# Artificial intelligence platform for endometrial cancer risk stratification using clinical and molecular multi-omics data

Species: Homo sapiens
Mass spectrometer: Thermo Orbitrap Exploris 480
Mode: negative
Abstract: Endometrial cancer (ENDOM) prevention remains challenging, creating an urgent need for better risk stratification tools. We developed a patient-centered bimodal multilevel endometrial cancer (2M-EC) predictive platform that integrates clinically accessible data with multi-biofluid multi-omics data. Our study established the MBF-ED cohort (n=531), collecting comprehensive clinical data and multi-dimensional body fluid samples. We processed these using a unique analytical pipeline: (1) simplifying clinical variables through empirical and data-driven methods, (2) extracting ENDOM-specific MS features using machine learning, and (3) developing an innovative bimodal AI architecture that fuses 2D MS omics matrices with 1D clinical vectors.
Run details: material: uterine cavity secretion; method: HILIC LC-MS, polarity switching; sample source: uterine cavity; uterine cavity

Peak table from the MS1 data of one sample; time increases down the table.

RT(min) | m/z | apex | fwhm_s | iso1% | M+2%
3.13 | 284.045 | 3.4e5 | 5 | - | -
3.14 | 333.001 | 3.8e6 | 5 | 19 | -
3.14 | 339.048 | 9.0e5 | 5 | - | -
3.14 | 156.013 | 8.0e5 | 5 | - | -
3.14 | 222.977 | 7.1e5 | 6 | - | -
3.14 | 96.999 | 6.9e5 | 5 | - | -
3.14 | 216.051 | 6.8e5 | 9 | - | -
3.14 | 224.023 | 6.6e5 | 9 | - | -
3.14 | 541.961 | 5.9e5 | 5 | - | -
3.14 | 245.021 | 5.8e5 | 5 | - | -
3.14 | 499.976 | 5.7e5 | 5 | - | -
3.14 | 543.958 | 5.2e5 | 4 | - | -
3.14 | 412.942 | 4.7e5 | 5 | - | -
3.14 | 397.223 | 4.5e5 | 5 | - | -
3.14 | 422.986 | 4.3e5 | 5 | - | -
3.14 | 114.934 | 4.3e5 | 20 | - | -
3.14 | 170.023 | 3.1e5 | 5 | - | -
3.14 | 295.228 | 3.0e5 | 4 | - | -
3.14 | 206.013 | 3.0e5 | 17 | - | -
3.14 | 95.976 | 2.9e5 | 24 | - | -
3.14 | 107.036 | 2.6e5 | 11 | - | -
3.15 | 484.002 | 2.5e6 | 6 | 23 | 43
3.15 | 683.458 | 1.1e6 | 5 | 37 | -
3.15 | 325.184 | 9.5e5 | 26 | - | -
3.15 | 311.169 | 8.7e5 | 33 | - | -
3.15 | 342.240 | 7.3e5 | 5 | - | -
3.15 | 339.200 | 6.1e5 | 23 | - | -
3.15 | 387.009 | 5.4e5 | 4 | - | -
3.15 | 482.357 | 4.5e5 | 13 | - | -
3.15 | 559.932 | 4.5e5 | 4 | - | -
3.15 | 536.404 | 4.3e5 | 9 | - | -
3.15 | 209.032 | 4.2e5 | 9 | - | -
3.15 | 370.957 | 3.9e5 | 5 | - | -
3.15 | 254.089 | 3.6e5 | 6 | - | -
3.15 | 321.220 | 3.4e5 | 15 | - | -
3.15 | 711.412 | 3.2e5 | 4 | - | -
3.15 | 864.514 | 3.2e5 | 7 | - | -
3.15 | 134.865 | 3.2e5 | 8 | - | -
3.15 | 212.093 | 3.0e5 | 21 | - | -
3.15 | 343.044 | 3.0e5 | 14 | - | -
3.15 | 255.114 | 2.7e5 | 3 | - | -
3.15 | 220.147 | 2.7e5 | 5 | - | -
3.15 | 573.452 | 2.5e5 | 13 | - | -
3.15 | 559.337 | 2.5e5 | 5 | - | -
3.16 | 117.056 | 3.1e6 | 7 | - | -
3.16 | 196.843 | 1.3e6 | 12 | - | -
3.16 | 315.041 | 9.4e5 | 26 | - | -
3.16 | 389.210 | 4.2e5 | 6 | - | -
3.16 | 145.037 | 3.9e5 | 7 | - | -
3.16 | 189.067 | 3.6e5 | 9 | - | -
3.16 | 452.278 | 3.6e5 | 3 | - | -
3.16 | 160.040 | 3.4e5 | 5 | - | -
3.16 | 125.036 | 3.3e5 | 42 | - | -
3.16 | 345.060 | 3.2e5 | 24 | - | -
3.16 | 233.057 | 3.2e5 | 5 | - | -
3.16 | 182.046 | 3.2e5 | 8 | - | -
3.16 | 631.373 | 2.7e5 | 4 | - | -
3.16 | 411.192 | 2.5e5 | 5 | - | -
3.16 | 297.153 | 2.4e5 | 19 | - | -
3.16 | 225.052 | 2.4e5 | 4 | - | -
3.17 | 326.111 | 3.7e6 | 24 | 13 | -
3.17 | 135.051 | 1.3e6 | 28 | - | -
3.17 | 162.031 | 1.2e6 | 9 | - | -
3.17 | 117.929 | 9.1e5 | 21 | - | -
3.17 | 206.082 | 8.3e5 | 7 | - | -
3.17 | 112.986 | 7.9e5 | 48 | - | -
3.17 | 192.990 | 4.7e5 | 21 | - | -
3.17 | 374.058 | 4.5e5 | 14 | - | -
3.17 | 302.746 | 4.1e5 | 11 | - | -
3.17 | 511.401 | 4.0e5 | 10 | - | -
3.17 | 300.749 | 3.9e5 | 14 | - | -
3.17 | 358.093 | 3.7e5 | 4 | - | -
3.17 | 488.092 | 3.2e5 | 26 | - | -
3.17 | 120.020 | 3.0e5 | 30 | - | -
3.17 | 197.057 | 2.7e5 | 13 | - | -
3.17 | 681.366 | 2.7e5 | 4 | - | -
3.17 | 252.946 | 2.6e5 | 7 | - | -
3.17 | 257.068 | 2.4e5 | 5 | - | -
3.18 | 449.256 | 8.3e5 | 9 | - | -
3.18 | 216.034 | 6.8e5 | 7 | - | -
3.18 | 265.148 | 6.1e5 | 23 | - | -
3.18 | 211.001 | 3.4e5 | 25 | - | -
3.18 | 492.346 | 2.9e5 | 9 | - | -
3.18 | 298.752 | 2.7e5 | 9 | - | -
3.18 | 943.507 | 2.6e5 | 4 | - | -
3.18 | 190.051 | 2.5e5 | 5 | - | -
3.19 | 79.957 | 1.7e6 | 19 | - | -
3.19 | 78.919 | 9.5e5 | 24 | - | -
3.19 | 84.009 | 6.1e5 | 23 | - | -
3.19 | 150.887 | 5.6e5 | 13 | - | -
3.19 | 174.041 | 5.1e5 | 11 | - | -
3.19 | 103.035 | 4.9e5 | 3 | - | -
3.19 | 172.040 | 4.9e5 | 7 | - | -
3.19 | 343.995 | 4.8e5 | 24 | - | -
3.19 | 78.959 | 4.5e5 | 30 | - | -
3.19 | 96.009 | 3.5e5 | 40 | - | -
3.19 | 99.045 | 2.8e5 | 5 | - | -
3.19 | 179.013 | 2.5e5 | 25 | - | -
3.20 | 188.035 | 3.0e6 | 7 | 13 | -
3.20 | 114.031 | 2.0e6 | 8 | - | -
3.20 | 144.046 | 1.6e6 | 9 | - | -
3.20 | 251.079 | 1.6e6 | 8 | - | -
3.20 | 441.308 | 1.1e6 | 7 | 29 | -
3.20 | 80.917 | 9.5e5 | 26 | - | -
3.20 | 172.025 | 6.1e5 | 11 | - | -
3.20 | 270.798 | 5.5e5 | 15 | - | -
3.20 | 152.884 | 5.5e5 | 12 | - | -
3.20 | 210.044 | 5.3e5 | 7 | - | -
3.20 | 161.036 | 4.2e5 | 25 | - | -
3.20 | 116.072 | 4.2e5 | 9 | - | -
3.20 | 514.307 | 4.2e5 | 9 | - | -
3.20 | 605.358 | 4.1e5 | 5 | - | -
3.20 | 271.999 | 4.0e5 | 7 | - | -
3.21 | 206.024 | 7.9e5 | 6 | - | -
3.21 | 268.801 | 7.2e5 | 11 | - | -
3.21 | 284.775 | 7.1e5 | 13 | - | -
3.21 | 727.485 | 5.7e5 | 4 | - | -
3.21 | 267.093 | 5.6e5 | 23 | - | -
3.21 | 445.333 | 4.8e5 | 25 | - | -
3.21 | 250.948 | 4.5e5 | 11 | - | -
3.21 | 230.067 | 4.2e5 | 21 | - | -
3.21 | 655.349 | 3.8e5 | 6 | - | -
3.21 | 126.056 | 2.9e5 | 6 | - | -
3.21 | 288.769 | 2.4e5 | 8 | - | -
3.22 | 315.175 | 3.0e6 | 6 | 16 | -
3.22 | 103.044 | 7.3e5 | 9 | - | -
3.22 | 556.304 | 7.0e5 | 5 | - | -
3.22 | 180.034 | 4.3e5 | 6 | - | -
3.22 | 140.010 | 3.9e5 | 9 | - | -
3.22 | 88.004 | 3.5e5 | 22 | - | -
3.22 | 554.288 | 3.3e5 | 3 | - | -
3.24 | 97.004 | 1.8e6 | 8 | - | -
3.24 | 561.380 | 1.3e6 | 6 | 35 | -
3.24 | 552.274 | 9.9e5 | 5 | - | -
3.24 | 119.947 | 6.4e5 | 25 | - | -
3.24 | 522.274 | 5.2e5 | 9 | - | -
3.24 | 286.772 | 4.8e5 | 15 | - | -
3.24 | 373.133 | 4.1e5 | 4 | - | -
3.24 | 175.018 | 4.0e5 | 19 | - | -
3.24 | 210.842 | 3.7e5 | 11 | - | -
3.24 | 390.081 | 3.6e5 | 28 | - | -
3.24 | 145.051 | 3.0e5 | 17 | - | -
3.24 | 198.992 | 2.9e5 | 11 | - | -
3.24 | 267.066 | 2.9e5 | 5 | - | -
3.24 | 208.845 | 2.7e5 | 9 | - | -
3.25 | 220.065 | 3.2e6 | 7 | 16 | -
3.25 | 528.273 | 3.1e6 | 5 | 29 | -
3.25 | 114.020 | 6.1e5 | 44 | - | -
3.25 | 586.232 | 5.6e5 | 5 | - | -
3.25 | 261.134 | 4.8e5 | 7 | - | -
3.25 | 282.778 | 4.2e5 | 12 | - | -
3.25 | 204.053 | 3.1e5 | 7 | - | -
3.25 | 466.321 | 2.9e5 | 9 | - | -
3.25 | 339.059 | 2.7e5 | 4 | - | -
3.25 | 485.384 | 2.6e5 | 5 | - | -
3.26 | 85.004 | 6.9e5 | 36 | - | -
3.26 | 191.020 | 6.0e5 | 12 | - | -
3.26 | 214.996 | 3.8e5 | 8 | - | -
3.26 | 285.990 | 2.8e5 | 19 | - | -
3.26 | 155.046 | 2.7e5 | 22 | - | -
3.26 | 256.981 | 2.6e5 | 5 | - | -
3.27 | 239.034 | 2.5e6 | 7 | - | -
3.27 | 160.999 | 1.4e6 | 9 | - | -
3.27 | 121.030 | 1.4e6 | 22 | - | -
3.27 | 229.070 | 1.2e6 | 5 | - | -
3.27 | 309.207 | 1.2e6 | 15 | 18 | -
3.27 | 224.054 | 1.0e6 | 11 | - | -
3.27 | 421.227 | 9.4e5 | 6 | - | -
3.27 | 370.137 | 8.6e5 | 9 | - | -
3.27 | 229.048 | 7.5e5 | 9 | - | -
3.27 | 506.289 | 6.8e5 | 5 | - | -
3.27 | 266.804 | 4.2e5 | 12 | - | -
3.27 | 123.902 | 3.7e5 | 33 | - | -
3.27 | 347.110 | 3.0e5 | 9 | - | -
3.27 | 273.008 | 2.7e5 | 5 | - | -
3.27 | 121.944 | 2.5e5 | 15 | - | -
3.27 | 448.148 | 2.5e5 | 5 | - | -
3.27 | 110.036 | 2.4e5 | 5 | - | -
3.28 | 124.007 | 2.7e6 | 3 | - | -
3.28 | 386.212 | 1.6e6 | 9 | - | -
3.28 | 185.043 | 1.6e6 | 10 | - | -
3.28 | 163.040 | 1.5e6 | 8 | - | -
3.28 | 157.062 | 8.0e5 | 14 | - | -
3.28 | 130.051 | 7.2e5 | 11 | - | -
3.28 | 388.065 | 6.1e5 | 25 | - | -
3.28 | 159.030 | 5.2e5 | 26 | - | -
3.28 | 162.996 | 5.0e5 | 7 | - | -
3.28 | 254.983 | 4.8e5 | 7 | - | -
3.28 | 201.113 | 4.5e5 | 8 | - | -
3.28 | 331.079 | 4.0e5 | 7 | - | -
3.28 | 487.328 | 3.8e5 | 5 | - | -
3.28 | 185.963 | 3.6e5 | 11 | - | -
3.28 | 520.258 | 3.6e5 | 11 | - | -
3.28 | 119.050 | 3.5e5 | 6 | - | -
3.28 | 231.045 | 3.1e5 | 8 | - | -
3.28 | 238.039 | 2.8e5 | 6 | - | -
3.28 | 270.029 | 2.7e5 | 18 | - | -
3.29 | 239.009 | 1.7e6 | 7 | - | -
3.29 | 85.030 | 1.5e6 | 15 | - | -
3.29 | 165.019 | 1.4e6 | 10 | - | -
